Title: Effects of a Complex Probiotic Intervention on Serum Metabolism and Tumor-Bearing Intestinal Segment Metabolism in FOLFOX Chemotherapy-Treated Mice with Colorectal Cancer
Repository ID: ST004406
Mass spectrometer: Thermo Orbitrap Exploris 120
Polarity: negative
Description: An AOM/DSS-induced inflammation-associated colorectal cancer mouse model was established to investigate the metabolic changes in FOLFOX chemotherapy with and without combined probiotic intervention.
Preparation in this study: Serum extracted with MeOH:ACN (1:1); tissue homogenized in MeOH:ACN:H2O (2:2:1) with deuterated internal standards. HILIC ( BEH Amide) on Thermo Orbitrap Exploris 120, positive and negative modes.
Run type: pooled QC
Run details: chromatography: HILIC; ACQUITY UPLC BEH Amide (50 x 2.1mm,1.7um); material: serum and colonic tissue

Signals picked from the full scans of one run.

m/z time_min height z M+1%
146.965 0.11 2.1e6 - -
141.016 0.13 2.9e6 - -
666.057 0.20 3.1e7 1 47
117.020 0.20 1.5e7 - -
98.949 0.20 8.0e6 - -
489.276 0.20 6.3e6 - -
431.736 0.20 3.1e6 - -
201.022 0.22 1.5e8 1 9
188.985 0.22 1.2e8 1 6
349.001 0.22 3.1e7 - -
493.334 0.22 3.0e7 1 33
293.178 0.22 2.2e7 1 15
335.058 0.22 8.9e6 - -
204.980 0.22 6.1e6 - -
547.305 0.22 4.2e6 - -
109.029 0.22 2.9e6 - -
245.011 0.22 2.5e6 - -
465.303 0.23 1.6e9 1 31
172.991 0.23 5.7e8 1 7
187.006 0.23 4.2e8 1 7
321.042 0.23 1.5e8 1 15
479.318 0.23 6.2e7 1 31
265.147 0.23 5.7e7 - -
333.006 0.23 3.6e7 1 15
477.303 0.23 3.2e7 1 34
203.001 0.23 2.3e7 1 9
463.287 0.23 1.2e7 - -
93.034 0.23 1.0e7 - -
363.017 0.23 9.1e6 - -
491.318 0.23 8.7e6 - -
245.048 0.23 6.1e6 - -
309.173 0.23 6.0e6 - -
505.333 0.23 5.6e6 1 29
337.037 0.23 5.4e6 - -
153.019 0.23 4.5e6 - -
353.032 0.23 4.1e6 - -
311.167 0.24 2.0e8 1 19
325.183 0.24 1.6e8 1 20
339.199 0.24 9.9e7 1 21
297.152 0.24 5.5e7 1 18
481.297 0.24 5.7e6 - -
247.027 0.24 3.1e6 - -
417.209 0.24 2.4e6 - -
509.328 0.24 2.2e6 - -
212.001 0.25 2.5e9 1 8
446.992 0.25 1.5e7 - -
188.001 0.25 1.1e7 - -
79.957 0.25 1.0e7 - -
462.966 0.25 7.8e6 - -
126.904 0.25 6.6e6 - -
79.955 0.25 4.9e6 - -
132.045 0.25 4.8e6 - -
80.965 0.25 3.1e6 - -
223.027 0.26 5.5e8 - -
239.059 0.26 4.6e8 - -
165.040 0.26 3.0e8 1 4
313.077 0.26 2.9e8 1 22
297.046 0.26 1.1e8 - -
224.026 0.26 6.8e7 1 7
240.058 0.26 6.4e7 1 7
225.024 0.26 5.1e7 - -
241.055 0.26 4.8e7 - -
166.040 0.26 3.0e7 - -
602.444 0.26 2.5e7 1 40
574.449 0.26 2.2e7 1 39
112.985 0.26 2.1e7 - -
373.044 0.26 1.9e7 1 34
299.025 0.26 1.8e7 - -
299.042 0.26 1.4e7 - -
894.202 0.26 1.3e7 1 68
425.162 0.26 1.3e7 1 30
217.017 0.26 1.2e7 - -
371.064 0.26 1.2e7 1 34
677.533 0.26 1.0e7 1 44
821.184 0.26 1.0e7 - -
616.460 0.26 1.0e7 1 45
447.062 0.26 8.5e6 1 27
968.220 0.26 8.2e6 1 94
672.147 0.26 7.9e6 1 40
315.057 0.26 6.4e6 - -
675.517 0.26 6.3e6 - -
91.020 0.26 6.3e6 - -
470.068 0.26 4.7e6 - -
300.025 0.26 4.5e6 - -
627.518 0.26 4.5e6 - -
303.051 0.26 4.3e6 - -
560.433 0.26 4.3e6 - -
498.099 0.26 4.1e6 - -
984.738 0.26 3.8e6 - -
357.012 0.26 3.6e6 - -
521.081 0.26 3.6e6 - -
431.031 0.26 3.4e6 - -
1012.766 0.26 3.4e6 - -
723.518 0.26 3.1e6 - -
1010.754 0.26 2.8e6 - -
824.182 0.26 2.4e6 - -
655.549 0.26 2.4e6 - -
598.129 0.26 2.4e6 - -
647.126 0.26 2.3e6 - -
301.022 0.26 2.2e6 - -
522.082 0.26 2.0e6 - -
653.299 0.27 3.2e7 1 36
413.197 0.27 1.4e7 - -
233.011 0.27 4.4e6 - -
986.752 0.27 4.3e6 1 64
1042.239 0.27 3.2e6 1 99
279.994 0.27 3.1e6 - -
898.201 0.27 2.0e6 - -
158.060 0.28 2.7e7 - -
227.996 0.28 2.5e6 - -
195.138 0.29 2.2e7 - -
367.357 0.29 4.9e6 - -
281.247 0.31 2.0e9 1 19
327.232 0.31 1.0e9 - -
303.232 0.31 7.2e8 1 24
280.235 0.31 4.6e8 - -
283.263 0.31 3.6e8 - -
329.248 0.31 1.3e8 - -
561.487 0.31 1.3e8 - -
305.247 0.31 8.9e7 - -
309.279 0.31 6.9e7 - -
559.471 0.31 6.1e7 1 50
331.263 0.31 5.5e7 - -
535.471 0.31 5.2e7 1 34
129.055 0.31 4.9e7 - -
307.263 0.31 3.7e7 - -
137.024 0.31 3.6e7 1 8
585.486 0.31 1.6e7 - -
355.263 0.31 1.5e7 - -
357.279 0.31 1.2e7 1 32
557.455 0.31 1.1e7 - -
533.456 0.31 1.0e7 - -
311.295 0.31 8.3e6 - -
297.279 0.31 7.9e6 - -
774.540 0.31 5.9e6 1 44
337.310 0.31 5.7e6 - -
333.279 0.31 4.8e6 - -
359.294 0.31 4.7e6 - -
237.148 0.31 4.0e6 - -
339.326 0.31 3.6e6 - -
816.573 0.32 3.7e7 1 53
405.227 0.32 4.0e6 - -
819.547 0.33 1.4e7 - -
821.561 0.33 7.9e6 - -
847.577 0.34 1.2e7 1 54
146.965 0.34 2.7e6 - -
249.006 0.35 1.2e7 - -
1066.834 0.35 3.5e6 1 58
427.268 0.35 3.2e6 - -
429.284 0.35 2.8e6 - -
1065.824 0.35 2.6e6 - -
1041.825 0.35 2.0e6 1 77
254.980 0.36 7.0e7 1 6
377.235 0.36 1.0e7 1 18
429.193 0.36 1.0e7 - -
375.219 0.36 8.1e6 1 27
335.078 0.36 2.7e6 - -
627.460 0.36 2.6e6 - -
175.024 0.36 2.5e6 - -
379.251 0.36 2.3e6 - -
284.266 0.37 6.8e7 - -
565.518 0.37 1.3e7 - -
585.485 0.37 9.4e6 1 42
587.501 0.37 4.8e6 1 47
673.444 0.37 4.1e6 1 42
611.502 0.37 3.6e6 - -
581.453 0.37 3.4e6 1 44
625.445 0.37 2.4e6 - -
599.442 0.37 2.2e6 - -
204.980 0.37 2.0e6 - -
279.232 0.38 2.3e9 - -
327.231 0.38 5.9e8 1 24
277.216 0.38 1.2e8 - -
561.486 0.38 6.8e7 1 40
559.471 0.38 5.2e7 1 36
535.471 0.38 4.0e7 1 38
427.178 0.38 3.4e7 1 24
537.487 0.38 2.8e7 1 42
263.022 0.38 2.7e7 - -
344.152 0.38 2.4e7 - -
655.470 0.38 2.3e7 - -
269.247 0.38 2.3e7 1 14
267.232 0.38 1.4e7 - -
631.470 0.38 1.3e7 1 45
607.471 0.38 1.2e7 1 45
583.470 0.38 9.1e6 1 53
609.485 0.38 8.6e6 1 42
539.502 0.38 6.8e6 1 44
283.242 0.38 5.9e6 - -
302.220 0.38 4.6e6 - -
657.482 0.38 4.5e6 - -
629.452 0.38 3.4e6 - -
415.214 0.38 3.3e6 - -
182.045 0.38 3.2e6 - -
605.453 0.38 2.5e6 - -
255.232 0.39 1.5e9 1 18
253.216 0.39 1.8e8 1 17
227.200 0.39 9.8e7 1 14
511.471 0.39 2.7e7 1 35
241.216 0.39 2.2e7 1 12
